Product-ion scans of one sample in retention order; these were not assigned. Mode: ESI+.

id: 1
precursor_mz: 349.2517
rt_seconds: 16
productMz: [152.034,160.081,165.992,169.061,169.100,169.987,170.032,172.058,173.044,175.119,176.105,179.999,180.905,183.058,187.056,190.817,198.094,199.105,200.039,202.050,202.966,203.052,204.057,207.047,212.100,216.015,216.124,220.069,229.981,236.044,242.111,285.290,307.255,333.122,347.094,347.121]
int: [143,245,152,409,721,291,362,173,299,291,320,177,135,156,143,143,346,152,194,211,156,999,169,362,152,139,177,291,447,266,139,139,198,190,388,400]

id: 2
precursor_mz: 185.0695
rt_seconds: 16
productMz: [79.988,93.045,101.010,125.104,126.049,127.025,134.999,136.060,137.027,138.054,140.001,142.034,160.051,161.028,162.026,163.029,166.030,171.103,179.043,181.035,185.072]
int: [166,109,212,149,115,143,178,161,132,138,155,396,327,161,126,138,109,178,608,178,999]

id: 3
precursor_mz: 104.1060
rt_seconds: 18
productMz: [87.047,104.107]
int: [49,999]

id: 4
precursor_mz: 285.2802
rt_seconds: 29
productMz: [81.068,83.083,84.091,85.099,89.061,97.100,98.068,103.073,117.091,121.102,132.103,135.115,137.139,150.057,152.055,153.038,154.083,155.088,173.021,187.107,187.165,189.011,208.119,237.222,239.235,248.072,255.247,257.249,258.252,263.983,266.091,275.262,276.261,278.165,283.260,285.280]
int: [25,74,28,47,77,34,27,43,31,38,196,73,30,34,29,43,263,35,25,37,28,31,26,38,101,45,27,999,57,29,31,228,84,30,53,923]

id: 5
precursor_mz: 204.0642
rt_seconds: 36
productMz: [80.041,86.094,116.071,118.085,126.055,132.098,132.956,136.082,138.053,139.022,157.972,158.120,173.032,181.006,185.015,186.006,186.078,186.112,187.108,194.938,195.018,199.005]
int: [301,445,301,277,939,541,217,409,975,289,229,566,385,313,277,205,999,277,313,181,421,144]

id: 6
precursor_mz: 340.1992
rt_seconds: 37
productMz: [83.084,86.095,112.154,126.055,132.101,133.107,136.076,155.017,164.085,165.054,167.017,176.063,178.070,181.105,182.081,189.072,201.047,202.070,204.027,206.078,208.001,208.999,209.035,264.152,270.116,272.110,288.009,295.120,303.124,308.110,319.142,319.261,320.139,322.086,326.126,336.022]
int: [58,392,48,48,999,85,108,88,60,55,74,76,60,69,51,53,58,81,65,120,53,65,65,55,67,62,58,76,106,69,60,60,62,53,210,58]

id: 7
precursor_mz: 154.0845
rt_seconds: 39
productMz: [92.046,112.941,128.062,135.094,137.033,140.957,142.954,149.956,150.976,151.052,152.055,154.086]
int: [74,64,101,104,90,77,111,90,50,37,74,999]

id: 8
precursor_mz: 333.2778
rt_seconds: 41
productMz: [85.097,93.074,97.100,114.037,121.100,132.097,138.048,147.115,149.072,161.024,161.133,165.056,170.064,180.040,186.091,188.127,189.074,191.186,199.155,201.059,205.161,232.999,239.009,243.208,251.196,280.331,283.083,287.251,289.244,299.126,315.163,317.178,331.088,331.210,331.262,333.277]
int: [49,41,41,39,74,90,58,80,51,44,93,43,46,43,52,43,49,41,51,44,52,66,43,43,43,54,49,44,84,74,57,43,52,137,841,999]

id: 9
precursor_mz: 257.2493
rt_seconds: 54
productMz: [83.082,85.100,89.057,98.974,99.092,114.027,131.103,134.994,135.117,141.062,143.077,143.952,155.974,156.974,159.003,168.146,173.139,173.972,174.989,181.163,184.011,185.025,190.959,197.005,197.985,199.008,200.095,201.008,208.068,212.136,223.058,229.224,230.227,233.037,236.143,257.246]
int: [78,97,212,71,119,100,97,97,97,67,178,85,78,85,97,71,137,71,93,100,104,89,74,71,78,78,85,156,104,82,93,189,78,104,93,999]

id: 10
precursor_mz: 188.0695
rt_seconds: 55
productMz: [83.049,84.080,86.095,98.975,100.074,102.946,112.077,125.986,128.092,129.100,131.043,141.000,141.995,142.125,143.092,160.203,163.020,163.983,172.020,174.105,175.119,181.954,184.995,188.070]
int: [56,74,182,103,31,61,56,47,61,56,65,72,67,135,49,29,49,81,36,81,31,58,40,999]

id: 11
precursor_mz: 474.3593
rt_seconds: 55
productMz: [79.052,120.081,121.084,166.086,167.089,330.274]
int: [20,586,52,999,122,20]

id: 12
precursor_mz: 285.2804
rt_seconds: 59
productMz: [83.084,85.087,93.068,97.062,103.072,107.083,109.100,111.111,113.067,125.096,125.131,127.112,128.043,135.116,136.120,152.057,153.123,161.011,163.144,167.155,173.154,181.134,219.213,220.213,223.830,237.217,238.223,243.151,257.163,257.249,258.251,259.258,260.091,275.263,283.260,285.281]
int: [53,45,57,29,108,42,40,27,31,45,27,33,28,43,97,269,29,27,32,34,41,29,95,128,31,70,29,33,30,999,173,57,30,215,41,893]

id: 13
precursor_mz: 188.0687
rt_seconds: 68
productMz: [84.078,86.094,118.083,123.037,125.035,132.101,141.008,141.085,142.089,142.124,143.118,145.953,159.970,171.025,188.070]
int: [91,339,82,68,77,772,88,59,38,85,716,62,65,94,999]

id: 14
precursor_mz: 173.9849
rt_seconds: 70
productMz: [84.957,85.963,86.094,88.950,112.075,114.081,116.070,116.986,120.054,127.051,132.958,132.995,134.026,137.053,139.051,142.952,149.966,150.969,151.019,155.104,155.975,157.087,168.981,173.985]
int: [227,67,130,122,80,76,155,76,118,105,474,134,80,92,84,76,80,487,71,46,285,105,97,999]

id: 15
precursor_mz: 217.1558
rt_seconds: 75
productMz: [84.080,86.095,132.100,132.959,138.937,142.957,147.108,149.014,150.971,151.964,155.974,156.969,158.014,170.153,173.133,173.988,175.121,179.053,191.972,192.975,193.002,193.109,195.021,198.143,198.940,200.132,202.143,204.144,207.117,217.156]
int: [75,62,146,190,81,59,93,84,96,90,78,59,53,93,81,221,84,103,62,118,53,100,50,65,37,271,265,96,59,999]

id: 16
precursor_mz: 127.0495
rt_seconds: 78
productMz: [81.067,84.958,99.001,102.967,105.028,110.025,127.048]
int: [45,342,47,53,74,76,999]

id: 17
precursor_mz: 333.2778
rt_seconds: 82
productMz: [95.084,105.064,109.991,112.084,115.076,115.956,120.081,121.100,123.116,157.097,162.060,166.085,175.084,180.136,185.101,196.006,228.993,233.114,233.147,254.145,259.251,271.296,275.076,281.147,287.237,289.906,293.178,313.282,314.307,315.740,317.760,331.181,331.262,331.332,331.750,333.278]
int: [38,36,39,45,53,47,140,90,65,45,44,114,50,44,38,41,39,47,38,51,39,41,98,54,42,44,50,42,89,45,39,101,993,45,51,999]

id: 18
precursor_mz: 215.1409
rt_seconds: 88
productMz: [75.052,97.102,112.111,116.058,116.072,117.071,125.097,126.991,127.012,132.944,143.106,146.043,150.973,154.124,155.972,158.093,173.980,174.961,178.121,179.097,179.128,191.970,192.126,192.989,193.137,197.041,198.078,198.110,200.128,202.143,209.970,209.989,210.079,211.118,215.137]
int: [87,106,90,68,298,98,68,83,83,98,124,113,106,155,226,113,230,87,106,90,132,83,147,196,633,136,230,494,215,219,147,113,87,79,999]

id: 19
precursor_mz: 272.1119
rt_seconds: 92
productMz: [85.082,87.043,109.098,113.067,116.068,127.049,141.069,142.083,143.114,147.110,153.036,154.976,155.084,162.021,169.061,171.000,173.088,178.132,198.133,201.125,207.022,209.133,211.018,215.139,217.089,226.083,228.943,243.232,248.896,249.091,254.108,255.145,262.108,264.031,270.169,272.113]
int: [35,43,34,51,64,31,30,35,46,33,85,30,27,31,32,42,40,32,27,32,30,33,38,41,34,31,36,49,30,47,42,52,30,32,35,999]

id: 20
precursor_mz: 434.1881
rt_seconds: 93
productMz: [124.041,125.033,126.089,127.086,145.063,147.033,156.119,169.100,174.006,183.084,189.119,201.066,204.085,210.094,211.107,216.093,217.048,231.072,234.998,235.058,244.100,245.094,249.852,252.109,265.078,272.132,289.175,323.156,347.160,350.173,369.137,374.178,392.178,399.849,432.218,434.190]
int: [28,22,22,48,30,22,26,148,35,23,29,35,33,33,27,25,28,27,22,62,27,39,22,22,25,37,40,24,22,23,24,24,53,22,32,999]

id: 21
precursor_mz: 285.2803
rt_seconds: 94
productMz: [83.087,86.093,89.057,93.071,95.085,97.064,97.098,101.061,109.099,114.054,121.102,136.068,137.107,152.081,153.042,154.043,164.155,178.107,183.118,187.108,187.171,204.062,205.104,208.108,215.206,216.147,219.212,228.009,238.224,257.247,258.252,262.085,268.120,270.120,275.259,285.282]
int: [77,70,114,75,154,68,72,143,90,66,92,88,77,88,272,70,108,72,77,116,114,72,112,75,70,116,108,72,83,948,358,86,119,92,147,999]

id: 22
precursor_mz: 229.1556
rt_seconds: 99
productMz: [83.047,84.042,84.078,86.095,96.041,109.101,116.070,120.054,127.086,129.103,144.068,147.113,150.053,151.097,157.135,165.103,168.102,179.059,180.117,181.133,184.120,193.119,198.131,202.128,205.124,212.089,227.067,229.157]
int: [40,43,76,67,40,41,48,31,41,97,52,59,29,37,28,40,45,32,43,39,40,44,35,29,37,73,45,999]

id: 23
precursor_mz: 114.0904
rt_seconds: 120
productMz: [82.958,86.094,90.945,98.971,100.944,114.091]
int: [92,82,208,55,192,999]

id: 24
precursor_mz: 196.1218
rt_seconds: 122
productMz: [84.078,86.095,113.100,116.072,118.069,120.080,129.078,129.097,131.117,132.961,136.093,138.111,141.151,142.945,143.089,147.114,150.044,150.968,154.037,155.115,155.974,171.990,173.985,174.012,174.987,177.104,183.142,186.038,193.138,196.125]
int: [353,93,130,84,84,999,107,116,135,98,121,121,112,121,102,223,74,214,177,186,228,107,390,125,246,116,98,102,121,539]

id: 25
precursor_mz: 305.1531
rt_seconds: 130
productMz: [84.081,86.097,107.050,113.058,116.069,120.081,129.101,131.048,136.075,139.086,140.090,141.100,143.121,144.079,147.111,166.089,182.099,189.073,201.130,205.099,240.092,253.110,256.117,257.121,258.123,260.144,263.137,267.089,272.169,284.123,291.159,294.685,297.172,297.217,303.139,305.151]
int: [133,92,38,48,139,126,97,52,137,108,56,45,46,51,46,45,38,61,48,82,63,52,43,39,56,41,82,41,66,45,39,48,40,39,89,999]

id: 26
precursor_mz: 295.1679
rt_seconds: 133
productMz: [84.047,86.094,86.928,96.048,119.045,129.100,130.089,132.101,134.084,136.075,147.115,156.072,157.132,159.096,166.089,171.039,172.051,173.097,201.116,202.102,217.124,226.121,229.155,246.181,250.144,261.153,269.171,276.099,276.140,278.791,283.689,284.153,285.169,287.190,290.148,295.164]
int: [63,252,71,63,71,236,104,102,101,999,61,71,92,106,163,61,71,80,115,94,83,64,87,64,61,61,76,75,82,61,76,61,111,85,82,320]

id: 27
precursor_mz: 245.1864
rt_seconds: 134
productMz: [78.994,86.095,87.099,102.031,105.045,114.092,116.070,120.080,124.122,129.092,132.101,133.106,143.111,147.113,150.970,156.046,156.075,171.093,172.114,173.070,173.090,173.137,182.115,187.113,192.027,198.138,201.061,216.084,226.020,226.138,228.158,233.066,237.157,240.123,245.187]
int: [44,479,100,48,41,139,41,73,42,44,107,65,131,115,49,57,42,67,112,46,51,48,48,46,41,41,45,48,46,49,161,39,39,48,999]

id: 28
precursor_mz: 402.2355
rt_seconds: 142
productMz: [86.096,87.057,116.073,120.082,145.059,173.073,183.113,186.089,197.128,198.070,201.089,204.119,212.098,215.140,227.100,231.177,235.130,236.108,240.138,253.133,253.164,263.143,284.192,286.181,287.178,289.150,319.653,341.138,384.160,385.199,385.712,396.715,399.709,400.170,400.214,402.234]
int: [340,126,171,185,137,193,118,115,174,134,174,147,126,163,169,137,123,121,131,163,150,115,121,118,121,287,118,153,129,115,139,142,241,126,220,999]

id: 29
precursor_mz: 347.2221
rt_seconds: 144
productMz: [86.095,117.074,129.101,136.074,143.119,147.114,158.096,159.114,169.100,171.116,183.113,187.110,201.121,203.122,204.174,215.104,221.125,223.113,229.122,231.103,245.107,267.207,268.205,283.210,299.211,300.137,309.165,310.199,328.201,329.212,336.209,340.148,345.110,345.190,345.216,347.220]
int: [555,189,447,304,195,596,375,152,192,254,183,295,186,304,183,388,183,164,456,158,164,999,180,183,158,230,199,152,155,527,195,177,186,205,276,798]

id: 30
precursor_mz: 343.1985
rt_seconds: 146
productMz: [84.078,86.096,110.072,116.072,120.080,129.099,130.044,132.100,136.075,171.115,175.112,180.074,184.108,196.103,199.184,223.159,227.179,228.177,229.158,230.155,239.143,240.140,244.170,266.129,267.139,269.124,287.197,294.051,309.143,310.146,314.164,326.174,327.178,333.694,341.169,341.214]
int: [290,815,391,859,575,385,268,435,519,658,301,262,324,268,580,301,352,368,921,363,363,279,335,357,396,268,290,262,999,290,262,932,363,307,346,419]

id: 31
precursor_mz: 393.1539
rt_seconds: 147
productMz: [86.096,110.072,116.067,120.079,136.074,166.060,183.109,183.151,185.093,202.076,204.087,215.081,216.089,217.092,218.101,226.073,229.154,230.104,231.114,233.094,240.089,241.098,246.097,251.150,264.097,268.089,272.113,279.141,300.110,301.109,351.194,361.130,374.173,375.142,390.687,393.155]
int: [120,60,45,44,43,211,45,73,44,53,59,67,999,106,112,50,44,174,43,44,356,62,103,100,57,97,93,210,501,193,48,47,46,48,46,917]

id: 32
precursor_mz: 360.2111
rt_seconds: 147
productMz: [84.043,86.095,116.067,117.072,120.080,129.102,132.101,136.074,143.117,157.135,185.127,189.126,191.118,197.127,201.121,203.133,211.140,212.120,213.121,217.137,229.121,231.171,237.125,239.119,243.135,244.135,245.092,245.131,247.113,261.153,263.143,279.131,346.859,358.154,358.196,360.210]
int: [197,552,276,192,230,264,169,148,216,179,213,181,132,141,241,160,174,165,139,336,568,167,206,123,593,331,174,355,255,155,148,160,153,155,364,999]

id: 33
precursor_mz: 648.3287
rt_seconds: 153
productMz: [84.040,86.095,116.071,134.061,135.046,136.073,180.063,181.049,181.098,187.146,196.099,201.126,213.125,215.140,220.136,221.094,231.134,232.137,233.142,237.124,245.133,257.117,281.114,285.129,299.125,314.166,317.136,333.275,496.723,639.325,644.841,645.275,645.341,645.372,646.323,648.329]
int: [47,33,46,58,50,59,72,45,41,105,41,56,150,103,33,50,999,89,51,38,31,45,103,40,324,33,104,34,32,47,39,48,33,33,67,199]

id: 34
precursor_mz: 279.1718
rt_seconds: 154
productMz: [84.077,86.094,87.098,93.046,114.055,116.069,120.083,121.083,127.990,130.070,132.087,132.099,143.113,147.109,165.053,166.090,170.059,173.126,175.115,181.076,189.081,200.141,201.141,207.078,211.149,218.120,226.157,227.179,232.097,232.284,249.035,251.152,254.143,263.165,273.796,279.172]
int: [68,999,174,53,57,57,131,54,47,73,47,47,68,98,47,82,78,81,59,49,53,49,54,53,57,61,73,52,300,54,57,80,59,61,88,504]

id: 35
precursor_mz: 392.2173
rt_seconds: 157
productMz: [84.042,86.094,101.068,116.069,120.082,126.091,129.102,132.079,136.075,147.113,159.092,171.111,173.086,188.078,201.121,206.082,211.143,215.151,226.156,227.103,229.117,229.153,251.142,256.135,257.093,261.130,265.155,266.154,271.176,275.108,277.125,302.181,314.175,376.195,382.201,390.237]
int: [338,676,354,843,999,268,430,290,983,457,290,274,274,290,312,290,306,312,526,317,279,580,290,279,360,306,467,295,301,344,500,274,295,387,440,548]

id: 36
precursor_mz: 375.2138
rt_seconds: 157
productMz: [86.094,110.069,116.071,120.079,127.082,130.084,132.100,136.073,140.108,147.114,154.123,155.087,158.085,173.093,197.128,198.113,200.130,201.129,228.125,239.171,242.153,244.115,246.133,247.140,261.157,263.140,347.694,355.232,356.223,357.134,365.698,367.853,373.198,373.230,373.651,375.209]
int: [231,275,161,479,155,166,362,210,485,163,158,158,155,180,259,163,705,147,201,302,316,357,999,338,150,155,147,436,188,150,147,161,188,278,150,999]

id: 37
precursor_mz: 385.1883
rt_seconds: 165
productMz: [86.096,110.069,116.072,120.082,123.054,127.086,136.077,155.080,215.131,217.132,220.106,238.126,240.176,254.156,263.138,264.142,267.114,268.110,268.165,269.163,271.122,272.181,286.071,307.148,310.115,347.223,349.193,366.409,367.260,376.241,380.226,382.169,383.118,383.185,383.223,385.186]
int: [374,156,497,165,717,257,299,661,156,131,159,123,140,112,505,114,109,204,296,142,154,137,106,106,142,137,109,114,142,237,162,106,220,254,508,999]

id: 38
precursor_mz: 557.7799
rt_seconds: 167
productMz: [84.043,86.096,110.072,120.080,129.107,141.102,155.083,159.094,191.118,199.090,199.114,200.143,201.130,213.127,215.121,219.115,226.115,228.132,229.120,229.151,245.177,249.118,318.179,342.171,415.679,427.230,454.264,461.231,472.273,475.257,490.739,499.235,555.289,555.366,555.816,557.781]
int: [112,236,211,364,118,122,128,99,397,143,101,124,139,163,161,194,112,105,116,97,105,97,190,101,143,101,108,108,120,95,108,97,149,105,147,999]

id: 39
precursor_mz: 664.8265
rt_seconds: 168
productMz: [86.096,87.057,120.089,136.072,144.066,173.098,187.076,193.102,200.141,203.121,213.119,221.107,229.159,246.116,252.110,297.123,327.158,356.221,365.188,375.215,387.201,496.739,497.756,555.255,563.307,654.278,656.265,656.321,661.350,661.837,662.281,662.354,662.826,663.265,663.313,664.826]
int: [160,190,194,262,194,194,433,266,270,277,163,175,190,209,167,163,194,190,198,209,175,194,194,213,198,171,163,251,247,171,182,410,167,220,350,999]

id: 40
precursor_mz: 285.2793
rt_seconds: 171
productMz: [86.094,103.081,109.102,116.072,120.080,121.100,124.039,135.071,135.119,138.038,145.081,153.027,159.093,170.060,171.131,175.118,178.134,193.103,199.183,202.157,219.217,220.087,237.225,238.151,243.120,244.058,245.112,257.246,258.193,264.184,267.138,267.160,273.161,276.269,280.151,285.282]
int: [602,146,121,130,334,130,117,134,146,117,125,117,284,121,205,213,117,138,121,138,289,121,146,130,188,159,159,882,125,134,171,213,205,196,130,999]

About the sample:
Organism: Mus musculus
MS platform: maXis
Preparation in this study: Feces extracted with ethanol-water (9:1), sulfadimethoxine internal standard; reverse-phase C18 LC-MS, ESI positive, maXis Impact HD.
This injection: method: reverse phase C18, ESI positive, maXis Impact HD; extract: ethanol-water (9:1); treatment: high-fat diet; time: 6 months; health: obese no IgA; antibiotics: none; strain: C57Bl/6; genotype: Iga knockout; material: feces
Study: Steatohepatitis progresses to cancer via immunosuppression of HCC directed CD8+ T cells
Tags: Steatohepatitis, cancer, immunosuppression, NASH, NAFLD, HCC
